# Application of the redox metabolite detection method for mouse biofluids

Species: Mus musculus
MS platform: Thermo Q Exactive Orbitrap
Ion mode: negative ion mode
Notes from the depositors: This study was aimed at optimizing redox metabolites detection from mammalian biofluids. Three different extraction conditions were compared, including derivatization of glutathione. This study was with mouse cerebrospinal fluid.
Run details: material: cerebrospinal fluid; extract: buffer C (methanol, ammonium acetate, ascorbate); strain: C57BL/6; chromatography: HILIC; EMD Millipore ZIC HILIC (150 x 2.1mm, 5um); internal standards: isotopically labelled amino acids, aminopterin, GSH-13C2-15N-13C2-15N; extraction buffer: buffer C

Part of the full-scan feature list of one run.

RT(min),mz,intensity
20.12,375.869,8.9e4
20.12,562.800,7.9e4
20.12,734.738,6.7e4
20.12,450.842,4.0e4
20.12,701.752,2.7e4
20.12,112.999,2.0e4
20.14,628.773,1.1e5
20.14,668.765,3.4e4
20.14,342.883,2.0e4
20.15,456.834,1.4e5
20.15,220.147,3.8e4
20.15,234.945,3.7e4
20.15,434.843,3.5e4
20.15,856.677,3.2e4
20.15,93.019,3.2e4
20.15,425.842,2.3e4
20.15,151.051,2.0e4
20.17,372.861,3.1e4
20.17,750.714,2.6e4
20.17,494.831,2.3e4
20.17,358.880,2.0e4
20.19,306.985,2.9e4
20.20,405.846,3.6e4
20.20,433.830,2.5e4
20.20,328.888,2.3e4
20.20,340.909,2.0e4
20.22,578.773,4.0e4
20.22,352.865,3.5e4
20.22,388.867,3.2e4
20.22,363.860,3.1e4
20.22,246.930,2.6e4
20.22,684.741,2.1e4
20.22,394.851,4.2e4
20.22,644.746,3.8e4
20.22,227.071,2.0e4
20.22,125.097,2.0e4
20.22,212.002,2.0e4
20.22,406.881,1.9e4
20.22,594.747,1.9e4
20.22,326.188,1.9e4
20.25,432.816,1.0e5
20.25,472.809,6.1e4
20.25,154.960,4.5e4
20.25,134.047,3.4e4
20.25,246.904,2.9e4
20.25,380.847,2.3e4
20.25,413.833,2.1e4
20.25,418.841,2.0e4
20.25,383.856,1.9e4
20.27,538.779,5.4e4
20.27,179.056,2.1e4
20.27,404.841,2.0e4
20.30,366.844,1.2e5
20.30,424.829,3.2e4
20.30,312.876,2.2e4
20.30,300.917,2.2e4
20.30,516.788,2.2e4
20.30,371.847,2.0e4
20.30,149.061,1.9e4
20.32,322.896,3.1e4
20.32,488.782,2.8e4
20.32,167.038,2.0e4
20.35,222.924,3.9e4
20.35,328.850,2.6e4
20.35,211.134,2.1e4
20.37,410.825,3.7e4
20.37,450.817,2.5e4
20.37,368.842,2.4e4
20.40,326.852,1.6e5
20.40,138.942,1.5e5
20.40,448.790,5.0e4
20.42,135.971,1.3e5
20.42,206.911,3.8e4
20.42,554.755,3.1e4
20.45,282.903,4.7e4
20.45,153.092,2.2e4
20.47,276.854,7.7e4
20.47,178.934,5.7e4
20.47,262.878,3.4e4
20.47,154.916,3.2e4
20.47,216.931,3.2e4
20.47,149.009,2.9e4
20.47,298.877,2.3e4
20.50,156.952,9.1e4
20.50,200.942,5.6e4
20.50,198.905,2.7e4
20.50,278.852,2.1e4
20.52,364.991,3.0e4
20.52,332.062,2.2e4
20.52,151.077,1.9e4
20.55,382.818,7.6e4
20.55,182.931,5.4e4
20.55,398.792,3.5e4
20.55,299.044,2.3e4
20.57,464.764,2.4e4
20.57,160.949,9.1e4
20.57,342.826,7.8e4
20.57,210.926,3.4e4
20.57,139.976,2.1e4
20.57,570.729,2.0e4
